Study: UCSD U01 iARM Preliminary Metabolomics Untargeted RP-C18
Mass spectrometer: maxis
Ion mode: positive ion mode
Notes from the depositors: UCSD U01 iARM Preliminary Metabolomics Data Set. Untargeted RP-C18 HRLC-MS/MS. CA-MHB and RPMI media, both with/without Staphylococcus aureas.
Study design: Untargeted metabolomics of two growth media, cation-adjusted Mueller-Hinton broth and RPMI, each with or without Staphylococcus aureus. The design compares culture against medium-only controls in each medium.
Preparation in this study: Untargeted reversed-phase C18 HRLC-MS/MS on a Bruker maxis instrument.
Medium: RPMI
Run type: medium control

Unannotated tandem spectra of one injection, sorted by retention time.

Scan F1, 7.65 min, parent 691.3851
mz:691.3845 int:1000; mz:277.2131 int:128; mz:314.8629 int:114; mz:279.1697 int:112; mz:520.0256 int:90; mz:521.0133 int:88; mz:529.3273 int:86; mz:158.9591 int:79; mz:232.8820 int:79; mz:241.1171 int:79; mz:175.0359 int:78; mz:459.2488 int:76; mz:80.9386 int:74; mz:135.0803 int:73; mz:304.0055 int:73; mz:315.2017 int:73; mz:473.6960 int:73; mz:95.0082 int:72; mz:119.0873 int:72; mz:233.1824 int:72; mz:387.2249 int:72; mz:165.0906 int:70; mz:301.1699 int:70; mz:319.3516 int:70; mz:345.1906 int:70; mz:353.2705 int:70; mz:226.0196 int:69; mz:255.1507 int:69; mz:407.1755 int:69; mz:181.9462 int:68; mz:208.1365 int:68; mz:231.0200 int:68; mz:357.1671 int:68; mz:113.0315 int:67; mz:380.8632 int:67; mz:626.3831 int:67

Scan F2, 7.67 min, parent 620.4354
mz:540.0042 int:1000; mz:477.9883 int:505; mz:558.0169 int:374; mz:393.9705 int:323; mz:455.9865 int:299; mz:475.9923 int:228; mz:413.9780 int:159; mz:415.9718 int:156; mz:233.1897 int:155; mz:541.0054 int:153; mz:331.9524 int:146; mz:277.2156 int:125; mz:289.9435 int:116; mz:353.9535 int:105; mz:478.9836 int:102; mz:351.9559 int:101; mz:165.0906 int:96; mz:133.0848 int:82; mz:311.9472 int:79; mz:457.9781 int:75; mz:602.0200 int:75; mz:371.9625 int:74; mz:287.9465 int:73; mz:333.9480 int:71; mz:603.4131 int:71; mz:177.1124 int:68; mz:395.9634 int:66; mz:248.9794 int:66; mz:559.0164 int:61; mz:373.9590 int:56; mz:349.9672 int:55; mz:329.9570 int:53; mz:245.9309 int:51; mz:121.0671 int:48; mz:391.9759 int:47; mz:416.9641 int:47

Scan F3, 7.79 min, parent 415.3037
mz:415.3035 int:1000; mz:372.3219 int:129; mz:171.0794 int:127; mz:111.1144 int:120; mz:119.0853 int:120; mz:135.1148 int:120; mz:291.1298 int:120; mz:133.0629 int:119; mz:120.1048 int:117; mz:339.2224 int:117; mz:117.0699 int:115; mz:283.2592 int:113; mz:107.0843 int:112; mz:358.2013 int:110; mz:412.3831 int:108; mz:80.9512 int:106; mz:165.0977 int:106; mz:118.0635 int:103; mz:246.1439 int:103; mz:267.1586 int:103; mz:413.2838 int:101; mz:262.2103 int:99; mz:269.9766 int:99; mz:167.0164 int:98; mz:249.9573 int:98; mz:189.0614 int:96; mz:413.2334 int:96; mz:127.0609 int:94; mz:178.1532 int:94; mz:184.1355 int:94; mz:296.3186 int:94; mz:127.9386 int:91; mz:207.1284 int:91; mz:218.9187 int:91; mz:308.0780 int:91; mz:373.3321 int:91

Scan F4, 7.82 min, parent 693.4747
mz:693.4741 int:1000; mz:415.2057 int:41; mz:100.0791 int:38; mz:89.0628 int:38; mz:371.1528 int:37; mz:308.3014 int:36; mz:413.0975 int:36; mz:183.1496 int:35; mz:413.2839 int:35; mz:192.0387 int:34; mz:301.1356 int:33; mz:423.3099 int:32; mz:432.2112 int:32; mz:152.1195 int:32; mz:407.3123 int:32; mz:560.4760 int:32; mz:271.1996 int:31; mz:471.1283 int:31; mz:475.9880 int:31; mz:504.2885 int:31; mz:211.8557 int:30; mz:177.1120 int:30; mz:344.0137 int:30; mz:677.4818 int:30; mz:281.0930 int:28; mz:162.9972 int:28; mz:311.3000 int:28; mz:316.1025 int:28; mz:624.3354 int:28; mz:317.0646 int:27; mz:533.2914 int:27; mz:686.1816 int:27; mz:129.0520 int:27; mz:219.1688 int:27; mz:443.3749 int:27; mz:667.6093 int:27

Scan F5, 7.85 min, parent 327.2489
mz:327.2496 int:1000; mz:186.2216 int:355; mz:187.2287 int:261; mz:184.2073 int:234; mz:82.9486 int:117; mz:97.0458 int:107; mz:277.1209 int:101; mz:121.1003 int:98; mz:126.0545 int:94; mz:174.0433 int:94; mz:205.0678 int:92; mz:152.1022 int:91; mz:202.0925 int:91; mz:178.0674 int:90; mz:244.0959 int:90; mz:95.0877 int:88; mz:107.0884 int:88; mz:176.0685 int:87; mz:69.8792 int:84; mz:189.1242 int:84; mz:280.2370 int:84; mz:157.1049 int:82; mz:255.0968 int:82; mz:267.0610 int:81; mz:301.1631 int:77; mz:310.3116 int:77; mz:198.1163 int:74; mz:284.7912 int:74; mz:324.1191 int:68; mz:196.1096 int:66; mz:240.2629 int:66; mz:249.1281 int:66; mz:153.1337 int:65; mz:135.0478 int:64; mz:176.1371 int:64; mz:178.9288 int:62

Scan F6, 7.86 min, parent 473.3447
mz:473.3423 int:1000; mz:147.0744 int:124; mz:136.0824 int:96; mz:250.8128 int:94; mz:141.0737 int:88; mz:470.3189 int:88; mz:107.0884 int:84; mz:141.0359 int:83; mz:171.0092 int:82; mz:276.1323 int:82; mz:93.0709 int:80; mz:305.1565 int:80; mz:310.2521 int:80; mz:396.4290 int:79; mz:386.0095 int:78; mz:388.2977 int:76; mz:84.0839 int:75; mz:152.1022 int:75; mz:248.2065 int:75; mz:471.3282 int:75; mz:304.1547 int:74; mz:153.0009 int:72; mz:155.0164 int:72; mz:173.1083 int:71; mz:179.1283 int:71; mz:310.1435 int:71; mz:406.2977 int:71; mz:101.1038 int:68; mz:121.0609 int:68; mz:446.3097 int:68; mz:174.0931 int:67; mz:332.2289 int:67; mz:396.1045 int:67; mz:140.9035 int:65; mz:143.1092 int:65; mz:86.0956 int:64

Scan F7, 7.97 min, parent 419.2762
mz:419.2756 int:1000; mz:288.1129 int:65; mz:293.1377 int:63; mz:183.0904 int:60; mz:353.1744 int:58; mz:381.1655 int:58; mz:289.1295 int:57; mz:294.1359 int:51; mz:379.1568 int:49; mz:330.1560 int:35; mz:155.0655 int:33; mz:182.0830 int:32; mz:169.0082 int:30; mz:372.3209 int:30; mz:144.0453 int:29; mz:199.0977 int:28; mz:116.0269 int:27; mz:158.9617 int:27; mz:262.8384 int:27; mz:290.1334 int:27; mz:197.0988 int:27; mz:169.0883 int:26; mz:212.0901 int:26; mz:229.1295 int:26; mz:260.1125 int:26; mz:285.1839 int:26; mz:408.1963 int:26; mz:199.1192 int:25; mz:382.2147 int:25; mz:262.2521 int:25; mz:338.1704 int:25; mz:352.1652 int:25; mz:363.1608 int:25; mz:189.0613 int:24; mz:197.0070 int:24; mz:209.0928 int:24

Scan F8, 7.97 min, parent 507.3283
mz:507.3288 int:1000; mz:232.0902 int:37; mz:141.0525 int:33; mz:127.0385 int:29; mz:171.0600 int:29; mz:163.1241 int:26; mz:337.2153 int:23; mz:127.0587 int:22; mz:381.1884 int:22; mz:421.2309 int:21; mz:496.2228 int:21; mz:379.1700 int:20; mz:479.0896 int:20; mz:112.0194 int:19; mz:49.9773 int:19; mz:190.1206 int:19; mz:385.1703 int:19; mz:176.1002 int:18; mz:259.1170 int:18; mz:155.0932 int:18; mz:310.0175 int:18; mz:112.0404 int:18; mz:196.9094 int:18; mz:280.6932 int:18; mz:505.3832 int:18; mz:219.1157 int:17; mz:321.2908 int:17; mz:278.2174 int:17; mz:140.0767 int:17; mz:170.0332 int:17; mz:185.0105 int:17; mz:304.0438 int:17; mz:111.0452 int:16; mz:385.3185 int:16; mz:447.2131 int:16; mz:503.0481 int:16

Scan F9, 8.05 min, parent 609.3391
mz:609.3392 int:1000; mz:607.3191 int:19; mz:80.9494 int:17; mz:233.1857 int:15; mz:305.1681 int:15; mz:183.1469 int:14; mz:267.2009 int:14; mz:373.1943 int:14; mz:346.9032 int:14; mz:565.9818 int:14; mz:569.4490 int:14; mz:606.2293 int:14; mz:166.0878 int:13; mz:120.0809 int:13; mz:527.7877 int:13; mz:85.0420 int:13; mz:534.3893 int:13; mz:607.4152 int:13; mz:325.1966 int:12; mz:606.4277 int:12; mz:199.1474 int:12; mz:226.8095 int:12; mz:315.1941 int:12; mz:551.8920 int:12; mz:472.1187 int:12; mz:556.2625 int:12; mz:426.7896 int:12; mz:605.8770 int:12; mz:546.0511 int:12; mz:203.0206 int:11; mz:339.2885 int:11; mz:133.0639 int:11; mz:451.4652 int:11; mz:299.2655 int:11; mz:496.3029 int:11; mz:161.0136 int:11

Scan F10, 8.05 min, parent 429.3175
mz:429.3173 int:1000; mz:381.3880 int:153; mz:380.3863 int:133; mz:382.3888 int:62; mz:183.0958 int:55; mz:143.0879 int:52; mz:84.0823 int:42; mz:114.0908 int:33; mz:176.0694 int:32; mz:427.3995 int:31; mz:97.0987 int:31; mz:151.1550 int:31; mz:117.0721 int:30; mz:221.9380 int:29; mz:357.0773 int:29; mz:95.0839 int:28; mz:132.1094 int:28; mz:142.1194 int:28; mz:138.0586 int:27; mz:271.1571 int:27; mz:175.0335 int:27; mz:408.3843 int:27; mz:157.0975 int:26; mz:190.9302 int:26; mz:201.0934 int:26; mz:374.3892 int:26; mz:143.1259 int:26; mz:166.1621 int:26; mz:250.8161 int:26; mz:97.0831 int:25; mz:109.1004 int:25; mz:344.0101 int:25; mz:153.1510 int:25; mz:198.9988 int:25; mz:427.3349 int:25; mz:100.0732 int:24

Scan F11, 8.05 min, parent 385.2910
mz:385.2918 int:1000; mz:110.9867 int:72; mz:339.2885 int:72; mz:192.1132 int:70; mz:202.1378 int:66; mz:222.1602 int:62; mz:265.2224 int:62; mz:209.1216 int:60; mz:383.2578 int:60; mz:253.0912 int:59; mz:292.8624 int:58; mz:230.0544 int:57; mz:256.1204 int:56; mz:344.0470 int:56; mz:250.1774 int:55; mz:329.2430 int:55; mz:310.9600 int:53; mz:366.3248 int:53; mz:154.1268 int:51; mz:314.0349 int:51; mz:324.3842 int:50; mz:135.0779 int:49; mz:250.8130 int:49; mz:266.0194 int:49; mz:133.0660 int:48; mz:159.1022 int:48; mz:225.0406 int:48; mz:231.1744 int:48; mz:328.2338 int:48; mz:142.9524 int:47; mz:167.1784 int:46; mz:176.1425 int:46; mz:119.8915 int:45; mz:303.1849 int:45; mz:283.0764 int:44; mz:313.2885 int:44

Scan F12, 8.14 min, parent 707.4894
mz:707.4906 int:1000; mz:133.0897 int:29; mz:291.2300 int:22; mz:165.0901 int:19; mz:568.5810 int:16; mz:479.3203 int:16; mz:224.9958 int:15; mz:705.3071 int:15; mz:575.7231 int:15; mz:668.7757 int:15; mz:149.1405 int:14; mz:328.1004 int:14; mz:508.0811 int:14; mz:705.4292 int:14; mz:247.2006 int:14; mz:117.0537 int:13; mz:230.0724 int:13; mz:640.1706 int:13; mz:267.1163 int:13; mz:505.3167 int:13; mz:579.9617 int:13; mz:371.1765 int:13; mz:374.0045 int:13; mz:90.9847 int:13; mz:285.2645 int:13; mz:695.5655 int:13; mz:705.2539 int:13; mz:410.8263 int:12; mz:413.1990 int:12; mz:118.0549 int:12; mz:289.8999 int:12; mz:474.1508 int:12; mz:502.0677 int:12; mz:697.2342 int:12; mz:703.5052 int:12; mz:355.2764 int:12
